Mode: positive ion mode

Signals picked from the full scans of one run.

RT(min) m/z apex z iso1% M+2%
0.10 102.091 2.1e1 - - -
0.11 186.953 2.1e1 - - -
0.11 142.960 1.7e1 - - -
0.12 155.007 1.9e1 - - -
0.18 135.948 1.4e1 - - -
0.19 118.947 1.2e1 - - -
0.21 117.935 2.6e1 - - -
0.22 145.942 2.8e1 - - -
0.23 143.959 2.4e1 - - -
0.23 142.965 2.0e1 - - -
0.28 135.946 1.6e1 - - -
0.29 102.091 2.1e1 - - -
0.29 114.971 1.5e1 - - -
0.35 135.942 1.6e1 - - -
0.36 142.963 1.7e1 - - -
0.36 155.006 1.6e1 - - -
0.39 186.963 2.8e1 - - -
0.41 102.094 2.2e1 - - -
0.45 135.946 2.0e1 - - -
0.47 145.929 2.2e1 - - -
0.47 118.944 1.8e1 - - -
0.47 102.090 1.8e1 - - -
0.48 128.955 3.7e1 - - -
0.49 142.958 1.2e1 - - -
0.55 128.953 3.1e1 - - -
0.56 186.956 2.2e1 - - -
0.58 112.958 8.1e0 - - -
0.59 145.940 2.4e1 - - -
0.63 102.092 1.9e1 - - -
0.63 115.963 7.6e0 - - -
0.63 155.004 1.8e1 - - -
0.63 142.961 1.5e1 - - -
0.68 117.940 2.7e1 - - -
0.68 146.167 5.0e1 - - -
0.69 115.991 3.5e1 - - -
0.69 101.027 1.5e1 - - -
0.70 133.001 4.6e1 - - -
0.70 127.024 4.2e1 - - -
0.70 446.828 3.8e1 - - -
0.70 557.857 3.2e1 - - -
0.70 131.041 3.2e1 - - -
0.70 871.815 2.0e1 - - -
0.70 302.899 1.6e1 - - -
0.70 261.035 1.1e1 - - -
0.71 700.795 5.2e1 - - -
0.71 269.948 5.0e1 - - -
0.71 613.876 4.9e1 - - -
0.71 445.836 4.5e1 - - -
0.71 442.878 4.4e1 - - -
0.71 612.892 4.4e1 - - -
0.71 525.907 3.9e1 - - -
0.71 273.974 3.3e1 - - -
0.71 232.925 3.3e1 - - -
0.71 110.263 2.8e1 - - -
0.71 786.802 2.4e1 - - -
0.71 116.987 2.1e1 - - -
0.71 274.978 1.7e1 - - -
0.72 441.878 5.5e1 - - -
0.72 100.027 5.3e1 - - -
0.72 701.786 5.1e1 - - -
0.72 123.039 4.6e1 - - -
0.72 411.927 4.3e1 - - -
0.72 301.901 3.7e1 - - -
0.72 105.008 3.5e1 - - -
0.72 481.855 3.3e1 - - -
0.72 222.907 3.1e1 - - -
0.72 483.858 2.8e1 - - -
0.72 147.048 2.7e1 - - -
0.72 611.889 2.7e1 - - -
0.72 105.964 2.3e1 - - -
0.72 145.942 2.0e1 - - -
0.72 118.948 8.1e0 - - -
0.73 555.863 4.8e1 - - -
0.73 245.022 3.2e1 - - -
0.74 296.944 4.8e1 - - -
0.74 412.919 4.8e1 - - -
0.83 332.816 4.8e1 - - -
0.84 312.828 3.9e1 - - -
0.85 133.061 3.9e1 - - -
0.85 149.063 5.5e1 - - -
0.85 560.188 1.2e1 - - -
0.86 298.992 4.8e1 - - -
0.86 120.066 3.2e1 - - -
0.87 177.064 4.7e1 - - -
0.87 118.085 3.8e1 - - -
0.87 221.028 2.2e1 - - -
0.87 510.786 1.3e1 - - -
0.89 563.227 5.1e1 - - -
0.91 296.068 1.3e1 - - -
0.92 264.023 5.3e1 - - -
0.93 885.249 4.6e1 - - -
0.93 558.086 4.5e1 - - -
0.93 225.020 2.4e1 - - -
0.93 1008.290 2.4e1 - - -
0.94 631.151 4.4e1 - - -
0.94 835.260 3.7e1 - - -
0.94 133.060 3.6e1 - - -
0.94 189.041 3.0e1 - - -
0.94 175.117 2.7e1 - - -
0.95 775.143 2.3e1 - - -
0.95 133.056 2.1e1 - - -
0.95 115.040 2.0e1 - - -
0.95 304.149 2.0e1 - - -
0.96 451.051 2.1e1 - - -
0.96 806.171 1.5e1 - - -
0.96 363.007 3.2e1 - - -
0.96 157.009 1.9e1 - - -
0.97 499.111 3.5e1 - - -
0.97 455.016 3.4e1 - - -
0.98 210.940 4.3e1 - - -
0.98 147.074 3.6e1 - - -
0.98 554.975 3.0e1 - - -
0.99 133.062 1.5e1 - - -
0.99 532.950 9.1e0 - - -
1.00 174.892 3.5e1 - - -
1.01 212.846 2.5e1 - - -
1.01 499.121 2.4e1 - - -
1.01 116.071 1.8e1 - - -
1.01 565.048 1.4e1 - - -
1.02 368.008 1.2e1 - - -
1.02 487.039 8.1e0 - - -
1.03 384.087 3.7e1 - - -
1.03 184.069 1.3e1 - - -
1.06 324.009 1.7e1 - - -
1.06 369.906 1.7e1 - - -
1.06 433.026 1.5e1 - - -
1.06 105.114 1.5e1 - - -
1.06 486.036 1.1e1 - - -
1.06 128.957 9.1e0 - - -
1.07 275.994 3.1e1 - - -
1.07 147.079 2.2e1 - - -
1.07 127.042 2.0e1 - - -
1.08 102.056 1.1e1 - - -
1.09 307.077 1.6e1 - - -
1.10 205.956 2.4e1 - - -
1.10 114.978 8.7e0 - - -
1.11 322.975 3.0e1 - - -
1.12 174.887 1.6e1 - - -
1.12 169.014 5.0e1 - - -
1.13 382.085 5.3e1 - - -
1.13 227.015 1.9e1 - - -
1.13 231.972 1.7e1 - - -
1.14 396.045 1.7e1 - - -
1.14 134.047 1.7e1 - - -
1.14 143.949 1.0e1 - - -
1.14 334.977 9.1e0 - - -
1.15 102.093 1.9e1 - - -
1.16 145.051 9.1e0 - - -
1.17 143.036 2.0e1 - - -
1.17 143.955 1.2e1 - - -
1.18 189.039 1.8e1 - - -
1.18 495.031 1.4e1 - - -
1.18 305.138 9.1e0 - - -
1.19 363.003 2.9e1 - - -
1.19 259.964 1.6e1 - - -
1.19 293.065 1.2e1 - - -
1.21 277.031 2.9e1 - - -
1.21 147.076 2.8e1 - - -
1.21 115.038 2.2e1 - - -
1.23 128.951 1.3e1 - - -
1.23 129.012 8.1e0 - - -
1.23 275.995 3.0e1 - - -
1.25 514.122 1.8e1 - - -
1.25 259.964 1.6e1 - - -
1.25 169.019 1.3e1 - - -
1.27 130.966 1.1e1 - - -
1.28 174.075 2.3e1 - - -
1.28 247.045 2.0e1 - - -
1.28 134.043 8.1e0 - - -
1.29 152.058 4.7e1 - - -
1.29 141.960 3.3e1 - - -
1.29 130.053 2.7e1 - - -
1.29 127.039 1.5e1 - - -
1.30 405.982 1.0e1 - - -
1.31 112.053 2.6e1 - - -
1.32 161.095 5.4e1 - - -
1.32 136.063 4.7e1 - - -
1.32 129.019 1.4e1 - - -
1.32 285.949 8.1e0 - - -
1.34 124.042 2.9e1 - - -
1.34 189.031 1.6e1 - - -
1.36 113.967 2.1e1 - - -
1.37 141.961 4.4e1 - - -
1.38 113.963 3.1e1 - - -
1.38 290.141 8.1e0 - - -
1.40 158.968 2.1e1 - - -
1.40 130.968 1.8e1 - - -
1.40 128.957 1.6e1 - - -
1.40 104.054 3.5e1 - - -
1.40 158.960 2.0e1 - - -
1.40 175.022 1.6e1 - - -
1.41 139.004 4.3e1 - - -
1.41 261.060 1.7e1 - - -
1.41 115.038 1.4e1 - - -
1.41 191.022 1.3e1 - - -
1.41 101.027 8.1e0 - - -
1.43 102.056 8.1e0 - - -
1.44 104.110 3.2e1 - - -
1.45 134.040 1.2e1 - - -
1.45 143.957 1.3e1 - - -
1.46 301.976 7.5e0 - - -
1.48 462.984 2.1e1 - - -
1.48 102.093 1.9e1 - - -
1.49 449.976 5.4e1 - - -
1.50 113.024 4.6e1 - - -
1.50 405.985 3.3e1 - - -
1.50 148.066 2.6e1 - - -
1.51 143.036 4.4e1 - - -
1.51 125.025 3.9e1 - - -
1.51 141.017 3.6e1 - - -
1.51 222.062 3.3e1 - - -
1.51 140.004 1.5e1 - - -
1.51 187.023 1.4e1 - - -
1.51 392.977 9.1e0 - - -
1.51 335.954 4.0e1 - - -
1.51 123.007 1.1e1 - - -
1.51 492.894 7.5e0 - - -
1.52 439.995 4.4e1 - - -
1.52 263.956 3.3e1 - - -
1.52 287.983 3.2e1 - - -
1.52 247.131 2.8e1 - - -
1.52 442.979 2.2e1 - - -
1.52 147.080 1.0e1 - - -
1.52 455.006 9.1e0 - - -
1.52 475.915 7.7e0 - - -
1.53 394.992 3.4e1 - - -
1.53 189.127 2.5e1 - - -
1.54 215.019 4.8e1 - - -
1.54 201.959 4.3e1 - - -
1.54 435.976 2.0e1 - - -
1.55 111.007 5.1e1 1 14 -
1.55 147.032 4.2e1 - - -
1.55 189.037 1.4e1 - - -
1.55 344.927 1.0e1 - - -
1.56 157.012 5.1e1 - - -
1.56 406.151 3.1e1 - - -
1.56 291.961 2.9e1 - - -
1.56 187.107 1.9e1 - - -
1.57 143.962 1.7e1 - - -
1.59 185.950 1.0e1 - - -
1.61 155.000 1.4e1 - - -
1.61 117.939 8.1e0 - - -
1.62 148.056 1.2e1 - - -
1.62 102.090 1.9e1 - - -
1.63 381.091 1.6e1 - - -
1.63 307.084 1.3e1 - - -
1.65 169.014 1.6e1 - - -
1.66 228.969 3.1e1 - - -
1.67 348.077 2.4e1 - - -
1.67 256.132 1.9e1 - - -
1.67 104.107 1.8e1 - - -
1.67 157.017 1.5e1 - - -
1.67 145.934 1.5e1 - - -
1.67 121.060 1.4e1 - - -
1.67 124.045 1.2e1 - - -
1.67 127.036 1.0e1 - - -
1.67 291.947 8.5e0 - - -
1.70 128.952 2.4e1 - - -
1.71 143.032 1.5e1 - - -
1.73 143.961 1.5e1 - - -
1.75 166.060 4.2e1 - - -
1.77 158.966 3.6e1 - - -
1.77 124.051 2.8e1 - - -
1.77 121.066 2.1e1 - - -
1.78 147.045 2.0e1 - - -
1.78 104.112 9.1e0 - - -
1.78 645.179 2.5e1 - - -
1.78 308.091 1.8e1 - - -
1.78 290.570 1.4e1 - - -
1.78 278.565 1.3e1 - - -
1.78 152.061 1.2e1 - - -
1.78 613.150 1.1e1 - - -
1.78 391.017 8.0e0 - - -
1.79 385.091 2.5e1 - - -
1.79 148.058 1.6e1 - - -
1.79 169.016 9.1e0 - - -
1.79 484.083 8.1e0 - - -
1.80 323.087 3.8e1 - - -
1.80 188.093 1.2e1 - - -
1.80 129.018 8.1e0 - - -
1.82 114.968 1.1e1 - - -
1.83 229.153 4.3e1 - - -
1.86 538.126 3.2e1 - - -
1.86 275.012 2.6e1 - - -
1.87 119.049 5.0e1 - - -
1.87 213.121 2.1e1 - - -
1.87 290.137 1.0e1 - - -
1.88 355.074 4.4e1 - - -
1.88 189.957 3.7e1 - - -
1.88 219.136 3.4e1 - - -
1.88 217.953 3.1e1 - - -
1.88 319.988 1.8e1 - - -
1.89 241.157 4.6e1 - - -
1.90 170.046 5.0e1 - - -
1.90 142.050 1.7e1 - - -
1.90 219.052 1.5e1 - - -
1.91 169.015 3.0e1 - - -
1.95 462.258 2.2e1 - - -
1.95 121.067 1.8e1 - - -
1.96 130.968 3.0e1 - - -
1.96 111.023 1.7e1 - - -
1.99 155.000 1.7e1 - - -
2.00 102.093 1.8e1 - - -
2.00 128.954 2.5e1 - - -
2.00 169.009 8.4e0 - - -
2.02 116.071 3.0e1 - - -
2.02 143.958 1.4e1 - - -
2.03 288.207 2.8e1 - - -
2.03 276.149 8.4e0 - - -
2.05 153.056 1.2e1 - - -
2.06 322.081 9.1e0 - - -
2.08 326.183 1.5e1 - - -
2.11 347.117 2.0e1 - - -
2.11 142.968 9.1e0 - - -
2.11 171.031 1.6e1 - - -
2.13 117.938 8.2e0 - - -
2.15 158.960 5.4e1 - - -
2.16 114.972 1.3e1 - - -
2.16 338.079 9.1e0 - - -
2.16 143.037 9.1e0 - - -
2.17 128.950 2.8e1 - - -
2.17 155.006 2.2e1 - - -
2.17 117.934 1.0e1 - - -
2.17 145.048 9.6e0 - - -
2.18 143.960 9.1e0 - - -
2.20 113.965 5.2e1 - - -
2.20 145.929 1.1e1 - - -
2.21 130.968 4.3e1 - - -
2.23 111.022 2.0e1 - - -
2.23 145.935 1.6e1 - - -
2.24 291.086 1.0e1 - - -
2.26 358.205 1.3e1 - - -
2.27 335.132 3.5e1 - - -
2.27 296.124 2.9e1 - - -
2.27 491.209 1.1e1 - - -
2.27 166.081 8.1e0 - - -
2.28 128.951 3.3e1 - - -
2.28 186.966 2.2e1 - - -
2.29 141.058 1.4e1 - - -
2.29 540.131 1.1e1 - - -
2.29 193.095 9.1e0 - - -
2.30 143.956 9.7e0 - - -
2.33 114.976 1.0e1 - - -
2.34 102.093 2.4e1 - - -
2.34 116.071 8.1e0 - - -
2.35 215.143 2.0e1 - - -
2.35 158.008 8.1e0 - - -
2.37 142.961 8.5e0 - - -
2.38 139.012 8.1e0 - - -
2.38 179.050 1.9e1 - - -
2.38 112.958 1.1e1 - - -
2.39 100.511 8.1e0 - - -
2.40 171.033 8.1e0 - - -
2.41 321.095 2.7e1 - - -
2.41 535.120 1.7e1 - - -
2.42 305.128 3.0e1 - - -
2.42 114.970 1.4e1 - - -
2.44 187.062 2.0e1 - - -
2.44 120.083 1.3e1 - - -
2.44 115.965 1.1e1 - - -
2.45 368.140 8.1e0 - - -
2.46 117.931 8.1e0 - - -
2.47 145.928 1.0e1 - - -
2.47 159.960 8.1e0 - - -
2.48 112.962 7.8e0 - - -
2.49 215.143 1.4e1 - - -
2.49 202.952 9.1e0 - - -
2.50 189.959 3.3e1 - - -
2.50 116.071 2.1e1 - - -
2.54 149.061 5.3e1 - - -
2.55 103.057 3.5e1 - - -
2.55 168.095 1.6e1 - - -
2.55 434.169 2.2e1 - - -
2.57 111.022 2.2e1 - - -
2.57 112.957 8.1e0 - - -
2.59 137.061 4.5e1 - - -
2.59 149.027 1.0e1 - - -
2.60 130.967 4.2e1 - - -
2.60 375.187 1.4e1 - - -
2.60 338.106 2.0e1 - - -
2.60 130.009 8.4e0 - - -
2.61 128.952 3.3e1 - - -
2.61 111.980 1.3e1 - - -
2.62 215.142 1.0e1 - - -
2.65 370.003 5.1e1 - - -
2.65 137.025 1.8e1 - - -
2.66 112.959 1.2e1 - - -
2.66 142.963 1.1e1 - - -
2.66 217.099 9.1e0 - - -
2.66 132.103 1.2e1 - - -
2.66 382.173 1.1e1 - - -
2.67 139.028 1.2e1 - - -
2.70 308.091 4.5e1 - - -
2.71 404.153 5.2e1 - - -
2.71 111.981 8.1e0 - - -
2.71 100.506 8.1e0 - - -
2.72 173.126 2.5e1 - - -
2.72 111.023 1.9e1 - - -
2.72 132.102 1.5e1 - - -
2.72 112.018 9.1e0 - - -
